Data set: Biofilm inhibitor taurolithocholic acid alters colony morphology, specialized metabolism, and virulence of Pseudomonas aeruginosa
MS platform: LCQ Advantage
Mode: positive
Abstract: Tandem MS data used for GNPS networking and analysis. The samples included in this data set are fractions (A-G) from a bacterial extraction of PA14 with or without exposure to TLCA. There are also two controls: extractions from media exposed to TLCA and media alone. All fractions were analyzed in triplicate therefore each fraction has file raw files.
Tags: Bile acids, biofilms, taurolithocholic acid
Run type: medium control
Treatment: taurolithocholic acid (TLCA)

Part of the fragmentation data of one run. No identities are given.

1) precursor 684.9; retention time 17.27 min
354.8:10.4 355.8:3.9
356.9:3.3 358.4:21.8
359.5:5.4 370.8:2.3
372.6:3.3 428.8:100.0
429.8:27.2 444.6:3.5
460.4:5.0 461.5:2.1
666.5:3.7

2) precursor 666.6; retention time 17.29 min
214.1:40.5 380.7:24.4
418.3:27.0 437.5:41.5
460.6:15.1 473.9:81.0
498.0:44.2 509.1:100.0
525.5:82.4 586.0:42.1
634.9:70.2 635.9:44.7
648.2:22.6

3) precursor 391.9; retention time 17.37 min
112.6:4.6 148.8:81.0
163.0:4.5 166.7:41.6
180.7:5.4 258.4:2.3
259.6:8.2 260.4:53.4
277.9:7.4 278.7:100.0

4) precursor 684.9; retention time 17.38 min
284.7:2.1 298.7:2.8
354.8:5.7 355.7:3.9
358.5:19.9 359.5:10.6
386.4:3.2 387.6:2.6
428.8:100.0 429.8:30.6
445.9:2.4 460.4:8.7
461.6:2.2 666.6:5.3

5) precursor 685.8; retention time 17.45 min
236.1:2.2 238.2:6.4
284.6:5.1 294.8:4.8
297.8:2.2 298.5:2.8
317.5:3.1 342.6:3.9
354.8:11.8 355.9:11.2
358.4:24.0 359.5:19.0
360.5:12.4 372.0:5.9
373.1:6.2 373.7:4.5
374.3:2.2 386.7:6.6
428.8:79.8 429.8:100.0
430.8:23.3 445.6:3.7
460.6:7.9 461.5:7.2
651.6:3.3 667.6:2.5
684.0:5.0

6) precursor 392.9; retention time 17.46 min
112.5:3.4 113.6:4.0
148.9:71.0 149.9:41.5
150.7:3.3 162.9:4.8
166.7:30.6 167.6:20.3
180.6:2.9 181.5:2.3
230.0:3.1 256.5:4.2
260.3:29.3 261.4:44.5
278.6:49.4 279.6:100.0
280.5:5.1

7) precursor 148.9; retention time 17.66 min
44.7:1.6 86.7:1.2
100.3:1.3 104.7:9.7
106.7:1.8 121.0:3.7
129.4:1.1 130.1:1.4
130.7:1.2 131.7:1.8
134.8:5.3 148.8:100.0

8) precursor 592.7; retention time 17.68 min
285.7:12.0 383.7:31.5
418.1:16.4 421.6:11.7
435.6:24.9 464.0:16.5
479.7:44.6 483.8:13.7
491.0:22.1 516.5:20.5
548.9:37.0 574.0:11.9
593.0:100.0

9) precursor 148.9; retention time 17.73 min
85.7:1.2 86.8:1.0
99.7:1.2 103.7:1.3
104.7:1.6 107.0:0.8
107.8:1.7 116.7:2.0
120.8:2.3 135.2:1.3
147.1:0.9 148.9:100.0

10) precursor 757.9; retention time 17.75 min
264.8:2.0 266.7:9.9
282.5:18.6 284.4:3.7
297.0:5.0 297.6:2.9
298.4:100.0 312.5:11.9
342.4:2.9 344.4:5.9
354.7:5.8 358.4:28.1
372.5:6.3 414.7:11.5
428.8:43.3 432.4:2.8
460.4:3.7 501.8:2.2
502.7:47.8 740.6:2.8
757.8:2.4

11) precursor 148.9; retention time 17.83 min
62.0:1.3 104.7:2.8
116.5:3.5 120.2:1.2
130.2:2.9 148.9:100.0

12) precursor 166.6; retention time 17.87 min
78.9:1.7 80.6:2.9
94.8:1.7 106.9:1.4
108.8:1.8 110.0:1.4
119.9:12.0 120.9:4.6
122.6:5.9 124.8:1.4
131.6:1.5 138.8:6.2
147.9:4.2 148.8:49.1
149.6:2.9 164.2:1.7
165.0:2.9 166.8:100.0

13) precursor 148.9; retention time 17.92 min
84.9:1.0 85.9:2.1
104.8:3.1 106.8:1.8
107.8:2.3 116.7:3.6
120.9:6.4 123.1:0.5
130.7:3.6 134.6:2.1
147.1:1.9 148.8:100.0

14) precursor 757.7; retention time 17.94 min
238.5:2.3 266.8:12.3
268.8:3.7 280.9:4.9
282.5:9.3 295.0:2.6
296.8:2.2 297.6:4.8
298.5:100.0 311.0:2.2
312.4:16.8 324.9:6.1
341.5:3.2 354.7:9.4
357.4:2.1 358.4:28.7
372.6:3.6 414.8:19.9
428.7:31.7 502.7:50.0
534.6:2.5 711.6:2.2

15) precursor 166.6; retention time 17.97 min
83.7:9.2 84.7:2.6
106.8:8.8 119.1:7.2
119.8:9.0 120.7:12.2
122.3:2.1 124.8:3.9
130.4:2.6 131.0:2.5
138.9:10.0 147.5:3.1
148.7:77.9 166.9:100.0

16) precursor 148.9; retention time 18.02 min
72.8:1.2 87.0:1.1
90.0:1.1 102.8:1.5
104.8:3.1 106.6:2.2
115.8:1.6 119.8:1.6
120.8:1.4 129.8:2.3
130.7:1.8 131.9:1.4
134.2:0.6 135.0:4.0
146.2:0.5 148.8:100.0

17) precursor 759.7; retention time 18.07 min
280.8:6.5 282.8:5.6
284.6:3.7 296.6:3.5
297.5:2.4 298.5:100.0
299.5:40.4 300.4:5.2
312.6:10.4 313.6:4.7
314.7:3.6 345.7:2.7
354.7:3.2 356.0:3.2
358.4:20.3 359.4:5.3
360.6:5.1 373.4:4.7
387.4:2.7 415.8:2.6
428.9:31.3 429.8:37.6
430.7:7.9 461.5:4.4
502.7:33.3 503.7:81.2
504.8:10.2 741.6:10.6

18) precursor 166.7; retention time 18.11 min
80.9:0.8 83.8:2.0
104.8:1.8 106.7:4.1
108.7:2.3 110.9:5.1
119.8:7.7 120.8:8.2
122.6:2.1 124.5:2.1
134.9:0.8 137.9:1.7
138.7:7.8 148.1:5.9
148.8:39.0 149.6:3.4
166.8:100.0

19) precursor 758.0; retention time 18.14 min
238.5:4.6 266.6:15.7
280.8:10.5 282.7:8.4
284.6:3.5 296.6:3.6
297.3:2.7 298.4:100.0
312.5:9.8 342.5:3.4
344.5:3.2 354.7:8.4
357.1:2.0 358.4:32.2
371.8:2.6 372.4:4.2
414.7:7.0 428.7:40.9
444.6:2.9 460.3:5.6
502.1:2.4 502.7:62.4

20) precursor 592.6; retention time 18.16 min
258.1:100.0 321.9:18.9
403.6:94.2 445.5:50.7
462.8:82.3 464.2:49.5
465.6:38.8 489.1:44.9
505.5:22.6 509.9:11.5
516.9:90.9

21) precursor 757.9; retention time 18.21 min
238.5:2.2 266.8:9.2
282.3:12.3 284.8:4.9
296.6:2.5 297.6:5.2
298.5:100.0 312.5:11.7
342.5:3.4 344.6:2.2
354.5:7.1 356.2:6.6
357.8:7.9 358.4:27.3
372.6:2.2 386.0:2.6
414.6:8.9 428.7:38.3
446.3:5.4 502.7:79.2
740.7:2.3 757.8:3.5

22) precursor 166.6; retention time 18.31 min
106.7:13.9 108.7:6.8
119.8:30.9 120.8:20.3
122.8:5.1 123.9:3.6
138.9:10.6 147.9:7.6
148.8:51.3 149.5:6.5
165.1:18.3 166.8:100.0

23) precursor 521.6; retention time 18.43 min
224.9:2.9 239.3:8.5
284.7:2.8 297.4:21.5
298.7:10.4 300.4:21.9
314.3:8.6 333.8:4.8
350.8:8.4 351.5:3.1
355.5:2.5 361.4:3.4
365.6:8.8 381.6:4.0
387.6:3.1 395.5:27.8
397.6:3.9 409.6:100.0
427.9:2.3 432.6:2.8
437.0:4.7 457.9:2.6
471.4:4.0 475.5:3.5
503.0:4.2 503.9:5.6
504.7:10.2 506.7:2.3

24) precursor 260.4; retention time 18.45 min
96.5:2.8 106.7:4.3
127.9:3.1 135.8:16.0
146.8:3.2 154.8:12.6
178.5:5.5 182.7:15.0
184.9:4.6 196.7:16.3
200.4:3.9 213.9:4.6
215.3:3.0 218.0:2.7
224.6:12.7 226.9:5.0
232.8:37.7 242.6:100.0
245.8:5.3 258.7:3.2

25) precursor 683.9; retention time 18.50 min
226.6:2.6 316.4:3.8
354.8:11.0 356.7:4.2
357.5:2.3 358.5:28.9
372.6:4.4 386.4:4.6
403.4:2.4 428.1:6.0
428.7:100.0 444.5:2.6
459.0:2.3 460.3:4.4
683.9:7.7

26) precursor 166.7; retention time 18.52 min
81.8:4.5 87.8:6.7
96.9:4.4 106.7:18.5
108.5:6.0 119.8:47.9
120.7:18.0 136.0:3.8
138.8:13.0 148.1:5.7
148.7:85.6 149.8:7.3
165.1:11.1 166.9:100.0

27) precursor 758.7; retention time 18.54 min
266.8:7.6 280.8:4.8
282.5:6.7 284.4:3.3
295.9:3.0 297.1:7.8
298.5:100.0 299.5:5.1
312.6:13.8 313.6:2.4
344.4:3.2 354.9:7.5
358.5:14.7 372.5:2.6
414.8:6.9 428.8:52.8
460.2:4.6 501.9:3.2
502.7:82.5 503.6:6.8
534.3:2.7 740.5:3.4

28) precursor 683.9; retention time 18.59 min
238.6:5.4 240.7:3.1
268.6:2.1 284.6:5.5
298.3:8.6 340.7:2.9
354.8:14.2 355.5:3.8
358.3:33.5 370.7:3.3
372.3:2.5 389.8:2.9
428.7:100.0 460.5:12.1
684.0:4.4

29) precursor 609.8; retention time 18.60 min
238.5:6.7 268.8:4.4
284.7:14.6 298.2:6.3
298.8:8.3 312.4:3.2
354.8:100.0 370.7:7.2
372.4:8.5 385.8:5.2
386.5:24.9 576.7:4.4
592.5:2.9 609.6:3.1

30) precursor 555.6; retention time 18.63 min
224.8:27.1 293.6:36.5
306.8:18.6 314.5:5.1
326.8:10.2 339.7:27.4
352.7:5.9 354.3:5.3
355.7:10.7 371.5:100.0
380.7:4.2 395.6:22.8
398.6:15.8 423.9:4.7
438.0:21.3 449.3:17.3
450.0:24.4 497.9:16.2
503.1:10.4 508.7:13.9
518.6:25.3 519.5:3.6
536.0:15.6 537.0:13.9
538.1:25.8 540.6:7.9

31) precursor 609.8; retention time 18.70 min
238.0:3.0 238.7:3.8
268.8:3.4 284.6:15.3
298.6:16.7 354.8:100.0
370.7:7.9 372.4:9.0
385.8:7.5 386.5:29.3
576.5:4.3 609.6:3.2

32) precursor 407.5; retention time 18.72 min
119.6:23.3 148.9:15.3
161.1:21.5 165.0:65.2
165.8:43.9 166.8:47.3
257.8:20.7 270.7:43.6
273.0:15.5 277.1:15.5
278.7:86.7 288.6:64.1
290.8:17.4 292.8:19.9
294.2:61.1 314.7:15.1
316.2:22.5 322.6:16.1
331.5:28.0 332.8:13.9
333.9:18.5 346.9:17.5
357.4:100.0 363.9:20.3
372.0:38.8 388.5:36.7
389.8:37.4 407.9:30.2

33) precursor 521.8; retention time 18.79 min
239.2:2.2 265.7:4.9
285.5:2.2 294.2:3.7
297.2:7.4 298.2:3.2
300.5:3.8 311.5:3.8
319.4:6.4 333.5:2.7
343.7:3.1 348.0:3.2
350.1:3.6 351.2:8.4
365.5:18.2 382.8:3.1
395.6:37.7 409.6:100.0
434.2:3.1 465.5:4.4
484.6:3.3 504.6:8.6
522.0:5.6

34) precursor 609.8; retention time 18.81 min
238.6:6.8 268.9:3.2
284.7:15.4 298.5:14.4
354.8:100.0 370.7:9.6
372.3:7.3 384.9:2.2
386.3:29.4 414.8:2.8
576.6:5.2 592.6:2.6
609.8:3.9

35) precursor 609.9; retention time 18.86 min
238.6:6.0 284.7:9.8
298.6:16.6 354.8:100.0
370.7:7.2 372.4:6.6
385.9:8.3 386.5:22.8
576.7:4.6 609.8:7.5

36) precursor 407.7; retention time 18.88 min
147.8:6.9 158.4:11.3
164.8:64.2 166.7:55.5
168.7:19.2 178.6:8.6
182.3:17.3 199.7:30.1
227.9:4.4 250.9:7.0
275.6:4.2 276.6:18.0
278.6:100.0 287.9:5.7
291.4:23.4 294.7:18.7
334.9:23.5 343.0:14.2
349.2:9.6 375.3:38.1
378.3:14.0 380.1:4.4
388.9:11.5 389.5:21.5
390.1:9.5 391.0:22.2
406.1:9.0 408.1:30.2

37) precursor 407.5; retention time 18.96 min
128.6:18.5 149.3:13.5
165.0:17.9 169.4:37.2
181.4:14.4 182.4:29.2
234.6:16.6 247.9:15.6
256.1:29.1 260.7:20.0
276.2:84.1 278.4:71.3
290.6:17.4 292.0:13.3
294.7:59.3 297.5:75.2
326.7:15.5 333.0:60.7
346.0:22.6 347.6:65.1
360.7:35.5 374.8:35.1
380.1:13.6 388.1:19.0
389.0:46.4 389.9:100.0
395.3:17.3 407.9:61.2

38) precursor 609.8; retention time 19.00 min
238.6:5.3 268.8:4.0
284.7:16.4 298.5:18.0
312.6:2.2 316.5:2.2
354.8:100.0 370.6:6.5
372.5:7.6 385.4:2.2
386.4:28.6 488.8:3.2
576.6:5.0 592.5:2.7
609.6:4.6

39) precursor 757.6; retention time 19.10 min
238.6:2.7 266.7:12.1
280.7:4.0 282.5:8.8
284.6:7.4 296.5:12.4
297.6:12.2 298.5:100.0
312.5:12.5 330.7:2.2
342.0:4.7 354.7:14.4
356.0:8.4 357.8:2.9
358.4:32.6 370.3:5.0
372.3:5.6 414.8:12.5
428.7:27.2 446.2:3.3
460.3:6.1 502.6:41.8
534.7:3.2 587.9:2.8
738.7:2.7 757.5:2.6

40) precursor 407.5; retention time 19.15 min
119.8:15.0 126.8:15.0
146.2:8.8 164.3:40.9
210.6:7.0 242.7:9.5
250.9:8.2 260.1:14.3
264.9:9.8 276.0:18.6
278.5:34.4 294.2:41.0
295.6:8.1 313.8:12.3
318.0:9.1 320.6:16.2
329.0:12.6 345.4:11.1
346.1:7.9 349.3:10.3
351.2:30.1 353.4:7.1
363.0:7.7 371.6:7.8
380.2:12.9 389.8:45.6
392.4:12.8 407.9:100.0

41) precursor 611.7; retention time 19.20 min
238.4:9.2 284.6:6.3
298.5:8.0 299.5:5.1
317.2:3.3 354.8:58.3
355.8:100.0 370.7:11.0
371.8:22.8 372.8:4.2
373.5:5.1 385.8:3.7
386.5:24.5 387.5:27.8
489.9:3.5 577.7:14.1
593.6:23.2

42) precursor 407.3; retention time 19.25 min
118.0:14.2 148.9:88.4
156.7:10.7 163.5:10.2
164.9:49.4 166.5:43.1
194.8:13.3 203.2:10.6
232.4:32.4 247.9:29.1
252.0:16.7 257.9:7.5
266.9:16.8 278.5:15.7
280.8:6.4 286.9:18.9
294.3:22.9 309.7:29.9
352.0:10.5 356.7:10.8
361.8:39.6 366.6:8.3
371.0:8.7 374.7:20.1
389.0:100.0 390.0:42.6
392.8:19.4 407.0:51.6

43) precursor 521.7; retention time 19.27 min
166.8:2.2 225.1:3.1
239.4:6.8 251.4:3.0
265.5:3.1 283.4:3.7
287.7:4.0 296.9:6.4
297.9:16.7 298.7:7.6
299.7:10.5 300.5:14.1
313.2:2.3 314.6:2.2
319.2:2.4 330.4:4.6
333.3:5.9 337.5:4.5
351.3:6.6 365.6:19.3
395.5:35.6 409.6:100.0
411.5:3.0 420.0:4.3
457.7:2.9 503.4:4.1
504.5:19.0 505.9:4.7

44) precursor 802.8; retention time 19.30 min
285.9:69.0 350.7:8.3
443.2:30.7 529.9:44.8
613.7:42.9 635.4:45.7
645.5:75.2 652.0:100.0
690.0:9.7 705.1:52.5
740.6:35.8 742.8:25.3
785.5:25.7 786.4:5.1
801.2:37.4

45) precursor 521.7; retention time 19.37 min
239.4:8.1 243.0:2.4
253.8:2.7 270.1:3.8
297.0:2.0 297.7:9.5
298.6:13.5 311.9:2.2
317.8:3.1 334.5:4.8
339.8:2.5 343.0:3.8
351.3:5.2 358.8:4.9
362.8:2.7 365.4:12.1
395.0:14.3 395.6:23.9
406.9:6.2 408.0:2.4
408.8:3.4 409.6:100.0
482.8:2.7 502.6:6.1
504.5:19.4 519.9:3.7
522.0:7.1

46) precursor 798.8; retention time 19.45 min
382.7:26.9 385.2:68.9
564.6:61.4 598.1:32.5
607.2:24.3 765.6:23.6
779.9:12.3 794.6:100.0

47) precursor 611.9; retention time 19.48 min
238.4:6.3 240.2:2.7
268.8:5.3 284.6:7.0
296.1:4.8 297.9:4.8
298.6:7.9 299.5:6.3
300.6:7.7 313.7:8.3
354.8:96.6 355.8:100.0
356.7:73.3 370.8:12.5
371.7:10.7 372.6:21.5
374.3:6.6 386.5:34.6
387.4:27.5 388.4:10.7
416.3:2.5 454.0:3.8
577.7:11.2 578.8:5.1
593.6:24.0 594.6:5.1
610.2:25.1 612.2:8.0

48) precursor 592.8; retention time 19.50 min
354.8:20.5 371.0:22.0
375.6:53.5 382.8:100.0
407.5:76.0 417.7:19.9
434.3:45.9 465.2:29.4
479.6:42.7 489.2:23.3
520.2:56.7 521.8:40.3
529.1:88.1 535.2:49.5
541.3:76.3 558.3:92.6
559.1:43.6 564.3:67.6
593.1:8.9

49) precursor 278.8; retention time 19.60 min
122.7:2.4 126.9:2.7
135.0:5.3 148.9:52.9
162.9:2.5 166.6:100.0
168.7:2.7 178.4:2.9
204.4:45.2 209.6:4.2
226.7:3.4 246.3:11.8
259.9:6.9 260.8:12.4
278.9:56.0

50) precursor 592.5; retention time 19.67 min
291.7:14.6 331.8:6.5
391.8:12.8 408.9:14.1
435.2:100.0 452.2:15.8
465.7:28.3 476.3:30.7
491.2:22.4 492.0:22.7
520.0:4.9 548.0:12.9
551.8:19.3 574.3:24.0
592.3:76.5

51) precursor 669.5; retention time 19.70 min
298.8:57.4 433.8:31.5
583.3:100.0 607.7:59.0
624.5:19.6 636.4:13.3
650.9:77.3 669.8:48.2
